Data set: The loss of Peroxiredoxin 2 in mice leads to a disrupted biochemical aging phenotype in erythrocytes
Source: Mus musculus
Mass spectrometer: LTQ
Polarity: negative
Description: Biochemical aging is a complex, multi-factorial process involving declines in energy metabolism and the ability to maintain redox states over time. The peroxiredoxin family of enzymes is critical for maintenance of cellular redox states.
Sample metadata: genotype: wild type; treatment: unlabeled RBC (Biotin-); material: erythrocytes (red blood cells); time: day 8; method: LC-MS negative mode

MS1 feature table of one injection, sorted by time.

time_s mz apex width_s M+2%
124 312.8 1.5e3 5 -
124 311.6 1.2e3 3 -
125 444.1 2.9e3 4 -
126 138.1 5.6e3 3 -
126 246.9 1.7e3 5 -
126 312.4 1.4e3 3 -
126 228.9 6.0e3 9 -
126 244.8 2.7e3 13 -
126 285.3 1.1e3 4 -
126 120.4 3.2e3 5 -
126 222.1 3.0e3 3 -
126 373.4 1.2e3 5 -
127 758.1 2.9e3 2 27
127 378.5 1.5e3 3 -
127 483.1 1.1e3 3 -
127 328.2 1.4e3 1 -
127 156.2 1.4e3 9 -
127 303.2 1.4e3 7 -
128 485.3 2.0e3 1 -
128 648.0 1.3e3 3 -
128 204.2 2.4e3 4 -
128 329.5 1.4e3 7 -
129 939.7 6.2e3 3 -
129 228.2 5.8e3 2 -
129 624.0 4.7e3 2 -
129 244.1 4.4e3 3 -
129 292.0 3.6e3 6 -
129 316.5 2.5e3 7 -
129 414.1 1.7e3 3 -
129 622.8 1.6e3 4 -
129 266.1 1.5e3 2 -
129 269.8 1.3e4 3 -
129 253.2 1.1e4 3 -
129 439.3 8.6e3 3 -
129 280.4 4.2e3 10 -
129 938.7 3.9e3 3 -
129 835.0 2.8e3 1 -
129 452.9 2.6e3 2 -
129 226.1 2.2e3 2 -
129 462.2 2.1e3 3 -
129 478.6 1.9e3 2 -
129 274.9 1.8e3 2 -
129 235.3 1.7e3 2 -
129 477.6 1.6e3 3 -
129 308.0 1.5e3 3 -
129 299.3 1.3e3 2 -
129 310.1 1.2e3 3 -
129 503.2 1.2e3 3 -
129 330.2 1.1e3 6 -
130 415.3 5.6e3 3 -
130 293.1 2.0e3 6 -
130 240.5 1.9e3 3 -
130 268.1 1.9e3 3 -
130 455.2 1.7e3 5 -
130 339.1 8.5e3 1 7
130 269.1 5.2e3 3 -
130 438.7 2.2e3 2 -
130 306.1 1.7e3 2 -
130 646.8 1.3e3 3 -
131 203.2 5.9e3 2 -
131 265.1 1.5e3 3 -
131 267.2 1.4e3 2 -
132 338.0 1.1e3 5 -
132 258.9 1.8e3 5 -
133 329.0 1.9e3 5 -
133 417.3 3.0e3 2 -
134 215.1 3.0e3 3 -
134 250.4 2.1e3 2 -
134 301.1 1.4e3 2 -
134 381.1 1.2e3 3 -
134 192.1 4.7e3 2 -
135 784.1 5.0e3 2 18
135 806.1 1.3e3 2 -
135 391.8 1.2e3 3 -
136 191.2 3.4e3 2 -
136 300.3 1.2e3 5 -
136 313.6 1.1e3 6 -
136 194.1 1.2e3 10 -
136 334.2 1.2e3 4 -
137 254.5 8.8e3 44 -
137 204.2 1.2e3 10 -
137 286.9 1.1e3 3 -
137 120.2 2.5e3 5 -
137 251.2 1.1e3 4 -
137 529.2 1.1e3 3 -
138 266.7 1.3e3 5 -
138 417.3 3.2e3 2 -
139 558.2 1.4e3 3 -
139 274.1 1.3e3 2 -
139 273.0 1.2e3 5 -
140 313.1 1.1e3 4 -
140 391.0 4.7e3 3 -
140 309.3 1.3e3 3 -
141 217.0 1.7e3 5 -
141 320.5 1.7e3 8 -
141 324.4 1.3e3 3 -
141 338.2 2.4e3 4 -
141 328.4 2.2e3 17 -
142 326.9 1.8e3 6 -
142 383.2 6.7e3 2 -
142 160.4 2.4e3 5 -
142 197.1 2.1e3 11 -
142 142.3 1.4e3 12 -
142 312.2 1.2e3 5 -
143 236.2 1.2e3 2 -
143 476.1 1.3e3 3 -
145 372.8 1.4e3 3 -
145 250.3 1.8e3 5 -
146 679.8 1.3e3 6 -
146 328.1 1.3e3 13 -
146 325.1 1.1e3 9 -
147 210.1 2.1e3 4 -
147 476.0 1.2e3 2 -
147 206.1 4.3e3 2 -
147 238.2 2.7e3 2 -
147 237.6 1.3e3 4 -
147 274.9 1.3e3 7 -
147 315.5 1.2e3 2 -
148 417.2 3.7e3 3 17
148 250.9 2.0e3 5 -
148 339.1 1.8e3 4 -
149 330.5 1.6e3 13 -
149 358.3 2.5e3 2 -
150 272.1 3.0e3 2 -
150 126.2 1.2e4 2 -
150 314.7 1.2e3 12 -
151 303.2 1.4e3 22 -
151 144.3 3.8e3 9 -
151 156.2 1.8e3 5 -
151 286.5 1.5e3 3 -
152 258.3 1.2e3 14 -
152 643.2 1.1e3 2 -
152 427.3 6.4e3 2 -
152 432.5 1.3e3 4 -
153 148.2 3.7e3 2 -
153 120.3 2.8e3 6 -
153 328.9 2.0e3 19 -
153 239.0 1.6e3 13 -
153 216.1 1.5e3 5 -
153 271.2 1.5e3 8 -
153 332.9 1.4e3 6 -
153 251.3 1.2e3 4 -
153 246.2 1.8e3 3 -
153 337.7 1.4e3 7 -
154 249.1 1.6e3 6 -
154 280.4 3.0e3 4 -
154 334.1 1.2e3 6 -
155 340.9 1.2e3 6 -
156 240.1 1.5e3 4 -
156 358.1 1.5e3 3 -
156 250.2 1.4e3 6 -
156 401.1 1.3e3 2 -
158 312.6 2.4e3 10 -
158 311.2 1.6e3 5 -
158 176.2 1.6e3 5 -
158 170.2 2.1e3 9 -
158 110.3 1.1e3 2 -
158 389.2 3.0e3 3 -
158 324.9 1.6e3 3 -
158 218.1 1.4e3 7 -
159 160.3 2.1e3 29 -
159 194.2 2.3e3 8 -
159 334.5 2.2e3 7 -
159 440.5 1.5e3 4 -
159 287.3 1.2e3 1 -
160 364.2 1.9e3 9 -
160 246.0 1.7e3 22 -
160 395.3 1.1e3 3 -
160 286.7 4.5e3 2 -
160 356.6 1.8e3 2 -
160 300.9 1.6e3 10 -
161 236.3 1.8e3 3 -
161 333.5 1.3e3 10 -
161 274.6 1.2e3 11 -
161 471.3 7.4e3 2 6
162 120.3 2.6e3 4 -
162 417.3 2.0e3 3 -
162 372.7 1.2e3 16 -
162 272.4 1.2e3 2 -
162 265.2 1.1e3 3 -
163 259.0 1.6e3 18 -
163 244.3 1.6e3 5 -
163 267.3 1.4e3 5 -
163 187.1 8.1e3 2 -
163 237.1 1.5e3 4 -
164 144.3 4.0e3 12 -
164 275.0 1.7e3 7 -
164 338.2 1.5e3 14 -
164 248.3 1.3e3 4 -
164 309.1 1.3e3 6 -
164 306.2 1.1e3 7 -
164 298.3 1.1e3 3 -
164 207.0 2.4e3 33 -
165 250.7 3.0e3 20 -
165 206.1 1.4e3 4 -
165 238.1 3.3e3 2 -
165 203.1 3.1e3 4 -
165 264.3 1.4e3 19 -
166 373.3 1.3e3 5 -
166 460.2 1.5e3 3 -
